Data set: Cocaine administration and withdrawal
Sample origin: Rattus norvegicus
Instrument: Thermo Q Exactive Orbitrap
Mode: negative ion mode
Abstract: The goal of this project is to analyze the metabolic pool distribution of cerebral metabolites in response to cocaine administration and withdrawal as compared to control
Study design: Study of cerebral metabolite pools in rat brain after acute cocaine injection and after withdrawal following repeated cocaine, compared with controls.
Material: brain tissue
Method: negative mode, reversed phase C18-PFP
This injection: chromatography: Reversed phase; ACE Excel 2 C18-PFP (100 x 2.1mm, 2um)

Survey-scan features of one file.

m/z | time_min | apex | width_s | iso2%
732.8 | 5.53 | 6.8e3 | 3 | -
437.4 | 5.53 | 6.6e3 | 4 | -
826.8 | 5.54 | 1.6e4 | 6 | -
909.4 | 5.54 | 1.5e4 | 4 | -
882.1 | 5.54 | 1.5e4 | 5 | -
301.0 | 5.54 | 1.4e4 | 3 | -
973.6 | 5.54 | 9.0e3 | 5 | -
448.7 | 5.54 | 5.4e3 | 4 | -
663.9 | 5.55 | 2.1e4 | 6 | -
806.4 | 5.55 | 1.9e4 | 5 | -
391.8 | 5.55 | 1.3e4 | 6 | -
925.1 | 5.55 | 1.1e4 | 4 | -
401.4 | 5.55 | 9.7e3 | 4 | -
592.7 | 5.55 | 6.1e3 | 3 | -
265.0 | 5.55 | 5.9e3 | 4 | -
896.1 | 5.55 | 3.9e4 | 5 | -
916.3 | 5.55 | 3.0e4 | 7 | -
619.6 | 5.55 | 2.2e4 | 9 | -
954.3 | 5.55 | 1.5e4 | 2 | -
854.5 | 5.55 | 1.4e4 | 5 | -
918.7 | 5.55 | 1.4e4 | 3 | -
792.5 | 5.55 | 1.3e4 | 6 | -
942.7 | 5.55 | 1.2e4 | 4 | -
783.6 | 5.55 | 1.2e4 | 4 | -
975.1 | 5.55 | 9.6e3 | 2 | -
611.2 | 5.55 | 9.5e3 | 2 | -
705.9 | 5.55 | 8.0e3 | 2 | -
951.7 | 5.55 | 8.0e3 | 4 | -
770.7 | 5.55 | 7.9e3 | 4 | -
868.8 | 5.56 | 1.8e4 | 1 | -
433.4 | 5.56 | 1.6e4 | 2 | -
689.9 | 5.56 | 1.4e4 | 4 | -
519.5 | 5.56 | 1.3e4 | 5 | -
239.1 | 5.56 | 8.5e3 | 3 | -
418.2 | 5.56 | 7.1e3 | 4 | -
974.5 | 5.56 | 6.4e3 | 10 | -
415.3 | 5.57 | 2.6e4 | 3 | -
394.4 | 5.57 | 2.3e4 | 4 | -
423.4 | 5.57 | 1.2e4 | 6 | -
795.9 | 5.57 | 8.7e3 | 3 | -
